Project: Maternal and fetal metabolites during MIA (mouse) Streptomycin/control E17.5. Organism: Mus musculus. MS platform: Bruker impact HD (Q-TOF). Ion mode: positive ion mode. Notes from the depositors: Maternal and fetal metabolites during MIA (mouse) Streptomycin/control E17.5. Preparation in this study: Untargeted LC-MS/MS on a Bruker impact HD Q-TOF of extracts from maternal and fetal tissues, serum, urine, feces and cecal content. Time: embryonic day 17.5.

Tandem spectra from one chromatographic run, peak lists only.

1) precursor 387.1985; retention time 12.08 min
80.9481 11
115.0966 4
117.9582 4
148.9381 4
216.9227 7
218.8475 4
221.2275 5
308.2312 4
385.2566 37
387.1992 100

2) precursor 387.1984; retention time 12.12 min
80.9483 9
132.9921 7
218.8505 5
258.8588 7
282.0680 6
299.1414 7
338.9398 5
341.1932 19
385.2588 34
387.1988 100

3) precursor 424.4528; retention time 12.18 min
184.8888 2
195.0876 2
200.2027 7
210.0191 3
240.1615 2
318.0472 2
368.8389 2
389.0617 2
421.8836 2
424.4500 100

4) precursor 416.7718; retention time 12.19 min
80.9471 100
82.9445 24
138.9682 8
190.9046 20
191.8856 9
289.0998 11
352.9663 8
378.7306 13
414.2917 9
415.2279 32

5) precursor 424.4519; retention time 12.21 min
80.9454 2
90.9816 3
173.1790 2
200.2033 2
213.0109 1
228.2270 3
256.2625 2
266.8452 2
422.2346 2
424.4506 100

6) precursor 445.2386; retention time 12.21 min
206.8982 12
216.9245 11
386.9905 10
399.2356 15
400.2390 12
402.8071 10
443.2811 21
443.3072 23
443.3310 26
445.2411 100

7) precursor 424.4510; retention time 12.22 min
173.0767 2
190.9092 5
206.8965 2
228.2308 2
256.8234 3
257.2650 2
284.2993 2
343.1861 2
422.1844 2
424.4521 100

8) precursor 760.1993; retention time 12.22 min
223.0659 45
225.0427 65
285.0087 57
297.0856 44
299.0611 95
355.0675 100
371.1014 78
372.1019 55
756.9980 68
760.2047 67

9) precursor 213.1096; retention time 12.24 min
106.0668 11
117.9578 12
133.9243 6
170.1885 12
186.0269 10
195.1570 5
213.1091 100

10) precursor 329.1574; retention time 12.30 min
126.0171 11
132.9562 9
162.9090 16
196.8686 11
210.7627 10
244.8339 10
263.8919 16
265.8894 12
302.8395 9
329.1557 100

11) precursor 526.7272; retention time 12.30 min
188.9051 16
190.9017 100
208.9267 18
246.0757 11
286.7632 11
327.2370 12
358.8164 16
524.2785 17
524.3257 45
524.8295 29

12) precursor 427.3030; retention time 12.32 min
80.9473 8
90.9747 15
162.9125 8
200.2014 13
258.8165 9
287.1814 8
311.1829 8
424.4529 34
425.4572 31
427.3027 100

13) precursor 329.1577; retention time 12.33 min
76.9978 11
160.9657 9
201.1611 10
281.8994 16
283.1486 14
283.8972 19
286.9105 9
286.9868 12
289.1792 12
329.1587 100

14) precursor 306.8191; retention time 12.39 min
80.9480 100
82.9436 15
98.9191 13
138.9057 30
140.9060 23
203.1118 13
286.9046 13
305.1456 29
305.1878 15
305.2062 13

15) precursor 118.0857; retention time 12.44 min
94.9481 15
118.0867 100

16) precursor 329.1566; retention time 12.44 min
90.9773 14
158.9597 17
206.0127 13
245.8788 17
262.9008 12
263.8939 17
265.8841 12
281.9105 16
283.1515 19
329.1601 100

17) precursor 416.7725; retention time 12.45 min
80.9482 100
82.9456 9
190.8997 30
208.9179 14
258.7957 9
311.1820 7
352.8021 8
372.2080 7
414.2937 15
415.2421 11

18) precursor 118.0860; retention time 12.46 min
94.9432 6
118.0875 100

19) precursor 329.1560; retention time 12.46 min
203.0575 14
204.9958 14
230.8897 10
235.8933 23
248.8985 11
255.9087 13
262.8728 12
263.8948 13
282.2813 11
329.1567 100

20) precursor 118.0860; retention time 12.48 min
76.9283 7
118.0848 100

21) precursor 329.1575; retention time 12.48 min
82.9444 24
90.9730 38
158.9700 15
235.8972 12
240.8811 17
251.9132 12
263.8953 17
282.9080 13
283.1465 13
329.1557 100

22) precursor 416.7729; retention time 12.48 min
80.9477 100
82.9447 15
134.0998 13
135.0027 10
168.0563 15
190.8982 16
192.9030 10
399.0519 11
415.1571 15
415.2218 10

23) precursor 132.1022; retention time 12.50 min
86.0985 22
89.0008 16
97.0089 20
106.0138 14
107.0126 13
110.0191 15
111.0196 40
120.0233 14
121.9668 23
132.1004 100

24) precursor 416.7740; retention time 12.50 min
80.9467 100
82.9438 19
208.9084 13
248.8576 18
286.9112 14
304.9574 14
359.8243 12
371.2150 13
383.1844 12
415.2271 24

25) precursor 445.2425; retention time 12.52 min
80.9456 7
140.9749 6
218.9196 6
226.9514 7
246.9820 5
340.7612 6
384.2839 5
424.9786 5
443.3323 15
445.2431 100

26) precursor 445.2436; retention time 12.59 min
80.9474 18
107.9655 19
184.8884 6
197.0833 6
225.8837 6
363.2529 6
399.2300 8
443.2942 8
443.3392 14
445.2422 100

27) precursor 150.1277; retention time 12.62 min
80.9507 23
82.9444 17
91.0495 5
124.0763 10
134.1026 11
150.1252 100

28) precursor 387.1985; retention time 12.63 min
80.9476 10
123.0552 4
175.0340 4
185.8957 4
216.9223 10
255.0540 4
279.8816 4
385.2574 25
385.3017 8
387.1968 100

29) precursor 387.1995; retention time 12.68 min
80.9491 14
90.9742 5
190.9032 11
307.8517 5
308.0860 5
323.1700 7
341.1961 16
383.7819 7
385.2602 32
387.2017 100

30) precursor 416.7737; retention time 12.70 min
80.9037 8
80.9478 100
82.9440 17
127.1477 8
190.9017 19
225.8870 9
248.8603 16
414.9738 11
415.2298 38
415.2618 14

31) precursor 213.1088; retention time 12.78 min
108.0806 9
117.0764 15
130.0848 38
147.0154 10
153.1602 11
173.0967 9
185.1259 10
213.1124 100

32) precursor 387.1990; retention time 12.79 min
80.9473 27
196.0892 9
216.9273 14
249.1841 10
323.1516 9
340.9522 12
341.1519 12
385.2581 66
385.2906 21
387.1945 100

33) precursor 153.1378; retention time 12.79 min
112.0156 5
133.9287 6
153.1369 100

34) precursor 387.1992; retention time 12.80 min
80.9484 5
198.8624 6
216.9308 6
218.9231 9
318.9930 8
341.1956 7
385.1921 5
385.2565 26
385.2896 13
387.1975 100

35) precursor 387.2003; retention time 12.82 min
80.9474 19
135.0014 5
160.8975 4
216.9204 7
218.9185 5
341.1940 6
343.9330 6
385.2106 9
385.2570 32
387.2001 100

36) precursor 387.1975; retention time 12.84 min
80.9506 8
82.9481 7
189.0192 6
197.1114 5
216.9158 11
319.1976 5
338.8297 7
341.1835 8
385.2545 36
387.1951 100

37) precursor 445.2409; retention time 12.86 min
90.9730 4
107.9698 4
184.0686 5
306.8746 7
341.1978 10
389.3148 6
399.2357 20
443.2983 15
443.3295 25
445.2412 100

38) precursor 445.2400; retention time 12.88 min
80.9483 16
90.9755 15
107.9665 13
216.9220 15
271.0670 7
308.8996 10
399.2332 23
443.2599 7
443.3205 14
445.2396 100

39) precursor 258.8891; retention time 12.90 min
82.9430 14
90.9768 100
135.0054 5
200.8483 10
202.9719 9
240.1340 7

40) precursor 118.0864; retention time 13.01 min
117.0649 28
117.9809 28
118.0844 100

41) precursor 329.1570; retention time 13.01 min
80.9464 15
90.9750 30
109.1029 11
158.9607 26
227.9445 9
246.2208 8
283.1490 14
286.9846 9
306.8366 9
329.1615 100

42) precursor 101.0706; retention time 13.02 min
100.0751 12
100.5104 11
101.0703 100

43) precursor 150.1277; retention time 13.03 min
80.9493 44
82.9445 29
135.1037 7
150.1256 100

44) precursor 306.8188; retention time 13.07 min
80.9475 100
82.9453 8
121.9706 9
122.9851 8
222.8655 8
289.1804 10
304.9700 8
305.1395 10
305.1991 16
305.3039 16

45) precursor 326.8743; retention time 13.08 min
90.9780 100
135.0029 16
158.9655 52
192.8751 11
208.9439 11
243.8818 19
246.9142 13
257.8967 16
261.8924 29
284.9102 18

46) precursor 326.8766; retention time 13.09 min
90.9761 100
132.9857 14
158.9645 47
173.0379 16
261.9060 14
262.8202 14
270.9759 13
281.9082 21
284.9091 23
286.9971 14

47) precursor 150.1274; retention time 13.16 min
80.9497 7
82.9422 27
110.0623 11
120.9877 14
135.1059 7
150.1297 100

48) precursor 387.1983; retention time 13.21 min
80.9454 14
90.9781 13
111.0823 7
132.9756 10
216.9197 16
218.9175 11
317.2109 8
341.1956 18
385.2587 28
387.2005 100

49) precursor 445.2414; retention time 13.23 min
80.9479 8
107.9711 9
158.9613 6
206.8989 6
216.9194 15
218.9234 7
399.2334 9
416.9836 8
443.2843 11
445.2377 100

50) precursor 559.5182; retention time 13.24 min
183.0619 3
209.1145 3
218.9141 4
226.0918 3
327.9195 4
432.9984 3
457.2821 3
515.3174 3
556.8831 3
559.5215 100

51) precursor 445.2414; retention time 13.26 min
80.9472 22
82.9459 13
203.1350 8
216.9137 11
218.9264 8
224.9025 7
226.9450 8
401.9985 8
443.3340 23
445.2396 100

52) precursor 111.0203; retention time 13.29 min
88.0059 31
97.0097 100
106.0150 83
107.8438 21
109.0081 14
111.0237 27

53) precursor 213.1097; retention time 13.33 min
83.0837 7
130.0579 7
130.0885 11
131.0879 5
154.0517 5
213.1089 100

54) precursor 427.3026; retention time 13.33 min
80.9469 8
90.9754 34
214.9714 6
226.9505 11
256.8268 8
298.9211 6
357.2075 6
425.2894 19
425.3528 8
427.3062 100

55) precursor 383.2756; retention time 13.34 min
140.8930 11
175.0347 11
177.0491 14
184.8876 20
216.9183 31
273.9979 11
293.7803 11
315.0466 11
341.1891 22
383.2744 100

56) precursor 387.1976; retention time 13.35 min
80.9506 6
135.0009 5
148.0008 4
163.0358 4
216.9350 9
270.9744 4
371.2860 4
384.9349 5
385.2562 32
387.1996 100

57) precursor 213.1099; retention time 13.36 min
97.0638 7
130.0868 42
145.0365 9
149.0489 6
151.9386 8
170.1888 17
185.1067 8
213.1099 100

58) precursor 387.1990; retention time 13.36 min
80.9489 12
90.9745 8
122.9831 5
216.9270 9
218.9156 11
247.1097 6
341.1931 21
385.2592 21
385.2970 17
387.1988 100

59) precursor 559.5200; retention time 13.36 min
87.0446 5
90.9786 6
132.9893 4
175.0360 5
218.9276 7
219.0911 4
226.9498 4
233.9147 4
515.2997 5
559.5206 100

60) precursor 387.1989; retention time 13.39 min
80.9475 15
82.9448 22
135.0084 12
216.9226 25
283.1476 28
308.2171 14
342.2110 14
385.2533 54
385.2928 23
387.2027 100

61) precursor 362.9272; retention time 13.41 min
80.9475 16
90.9745 22
120.9863 13
158.9650 14
184.8879 19
196.8689 10
208.9345 15
226.9509 19
246.0847 11
361.1514 100

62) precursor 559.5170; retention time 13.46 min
87.0458 4
158.9675 6
216.9236 4
226.9560 6
301.1716 4
342.7807 4
352.8883 4
457.2777 5
515.3223 5
559.5183 100

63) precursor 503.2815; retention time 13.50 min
82.9420 7
162.9954 9
206.9026 7
217.0803 6
332.8733 7
378.8679 6
388.8498 6
457.2802 14
501.2515 7
503.2862 100

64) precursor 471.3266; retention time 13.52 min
80.9479 17
82.9443 6
133.9754 6
216.9139 9
242.9339 8
276.9532 7
308.8347 7
342.7685 7
428.9615 7
471.3287 100

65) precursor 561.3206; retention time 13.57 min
90.9760 9
135.0066 5
184.8883 7
226.9513 6
310.3177 5
515.3154 9
559.3143 11
559.3772 81
559.5156 100
561.3282 69

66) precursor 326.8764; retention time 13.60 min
90.9748 100
158.9629 97
190.8998 26
210.7596 19
243.8855 15
261.8916 31
262.8951 14
279.9134 28
283.1500 30
284.8073 15

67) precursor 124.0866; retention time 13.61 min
84.0442 1
124.0870 100

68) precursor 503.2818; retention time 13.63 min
80.9470 13
206.8956 8
208.8907 7
208.9595 6
216.9055 7
216.9265 9
289.1525 6
457.2803 16
501.3309 17
503.2803 100

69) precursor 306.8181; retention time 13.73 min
80.9501 41
82.9444 34
90.9745 75
122.9705 28
138.9101 28
166.0709 26
184.1110 24
198.8874 20
281.9047 25
305.1552 100

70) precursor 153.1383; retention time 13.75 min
152.0940 18
152.1146 18
153.0619 5
153.1040 23
153.1376 100

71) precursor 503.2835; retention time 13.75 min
208.8866 11
218.9166 6
299.8473 6
376.8234 6
389.8370 6
457.2938 7
458.2840 10
501.3320 10
501.3804 8
503.2825 100

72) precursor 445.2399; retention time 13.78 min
80.9472 9
142.9398 6
206.8997 9
216.9222 17
218.9228 10
246.9099 7
293.7632 6
399.2334 26
443.3304 15
445.2391 100

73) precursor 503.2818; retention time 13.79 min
80.9482 26
90.9759 15
216.9242 10
294.9401 14
308.9033 9
398.9525 10
457.2847 13
501.3060 11
501.3358 8
503.2819 100

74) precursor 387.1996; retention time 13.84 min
80.9458 24
122.9871 10
216.9237 21
217.9225 9
283.1471 10
341.1932 22
342.1974 18
385.2607 37
385.2858 33
387.2012 100

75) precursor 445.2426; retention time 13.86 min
80.9443 6
107.9683 7
208.8953 9
216.9026 5
218.9168 6
226.9536 6
242.9194 7
425.4013 6
443.2990 12
445.2421 100

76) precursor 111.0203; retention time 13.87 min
88.0031 87
97.0087 58
97.8902 25
98.1012 22
106.0157 100
109.0199 31

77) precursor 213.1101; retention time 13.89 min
90.9767 6
99.1170 7
130.0841 26
131.0869 9
213.1082 100

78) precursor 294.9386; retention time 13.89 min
80.9483 8
90.9754 15
137.0986 12
158.9629 13
159.9700 8
226.9494 100
228.9689 14
254.9782 9
292.9638 9
293.1369 8

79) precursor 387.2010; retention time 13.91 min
80.9448 7
82.9431 6
90.9795 6
158.9629 7
216.9260 9
218.9090 6
341.1899 11
385.2596 39
385.2899 12
387.2003 100

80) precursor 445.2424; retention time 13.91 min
80.9451 15
140.9717 4
184.8966 7
216.9220 6
218.9241 5
226.9450 4
344.2032 5
443.2843 6
443.3469 5
445.2432 100

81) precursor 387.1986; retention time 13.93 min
80.9491 12
87.9780 10
135.0011 8
190.9001 7
218.9148 7
252.8725 7
375.7767 7
385.2535 49
385.2864 14
387.1975 100

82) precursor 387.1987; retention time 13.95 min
80.9468 25
82.9450 10
184.8918 9
216.9248 16
218.9188 10
341.1957 12
385.2096 15
385.2554 64
385.2942 15
387.1985 100

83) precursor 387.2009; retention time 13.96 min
80.9467 8
90.9782 5
190.9046 8
216.9179 22
217.9725 5
285.1067 7
304.9937 5
341.2000 5
385.2581 51
387.2002 100

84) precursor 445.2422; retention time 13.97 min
80.9469 6
140.9738 5
206.8905 6
242.9275 5
274.8793 5
306.8666 5
387.1920 5
399.2343 12
443.3131 7
445.2404 100

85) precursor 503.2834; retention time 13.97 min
80.9474 10
185.8893 6
216.9242 12
308.8314 6
335.9894 6
365.0038 6
457.2843 10
501.3133 6
501.3426 14
503.2821 100

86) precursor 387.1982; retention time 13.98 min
80.9463 14
82.9447 11
90.9783 9
216.9254 7
269.1546 7
304.9872 9
341.1916 10
385.2550 48
385.2972 16
387.1963 100

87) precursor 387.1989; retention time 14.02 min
184.8889 5
216.9248 8
218.9179 8
226.9443 5
284.8229 6
341.1950 5
385.2102 7
385.2540 34
385.2943 20
387.1996 100

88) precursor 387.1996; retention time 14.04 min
80.9475 23
171.9671 5
203.0312 5
216.9207 11
220.8403 5
322.9532 5
341.1917 9
366.9468 5
385.2559 43
387.1991 100

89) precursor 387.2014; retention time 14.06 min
80.9483 14
148.9225 5
148.9395 5
216.9227 35
218.9190 13
341.1934 10
346.9753 6
385.2563 35
385.3059 10
387.1999 100

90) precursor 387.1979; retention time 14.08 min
80.9469 6
90.9767 9
132.9867 7
162.9969 7
190.9780 5
216.9259 11
218.9259 5
304.9676 5
385.2584 48
387.1967 100

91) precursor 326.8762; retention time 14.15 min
82.9444 14
90.9779 100
158.8922 14
158.9655 61
232.8618 14
245.8764 27
258.9303 12
264.8729 13
279.9063 19
283.3236 13

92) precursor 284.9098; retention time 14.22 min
80.9474 100
90.9759 19
198.1808 12
215.8880 15
216.9279 41
218.9201 40
233.9071 15
242.2859 36
279.9112 30
281.9033 13

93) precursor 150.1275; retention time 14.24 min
80.9469 20
82.9480 12
105.9579 7
109.0726 5
135.1069 5
150.1265 100

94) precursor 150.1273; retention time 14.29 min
80.9468 44
82.9429 24
91.0554 7
150.1261 100

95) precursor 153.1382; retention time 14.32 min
97.0740 2
111.0910 5
133.9258 3
153.1371 100

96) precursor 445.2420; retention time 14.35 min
210.8825 6
216.9230 11
262.8792 5
275.0504 6
321.9970 6
327.9962 6
443.2162 6
443.3006 15
443.3343 6
445.2422 100

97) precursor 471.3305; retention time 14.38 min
138.9081 3
175.0359 5
185.8876 3
191.9030 5
200.9615 4
288.9394 4
345.1659 4
469.3104 4
469.3521 4
471.3298 100

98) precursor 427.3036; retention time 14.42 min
90.9760 11
184.8887 6
226.9568 7
258.8901 8
310.8350 8
367.2431 7
424.7839 7
425.2119 7
425.2809 7
427.3044 100

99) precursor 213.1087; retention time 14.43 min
130.0841 11
131.0899 6
151.9197 7
153.1610 7
169.8922 5
170.0874 6
211.0960 5
213.1096 100

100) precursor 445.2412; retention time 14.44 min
80.9471 10
216.9222 31
218.9218 13
226.9489 8
270.9856 9
399.2348 15
443.2635 8
443.2965 14
443.3294 18
445.2430 100
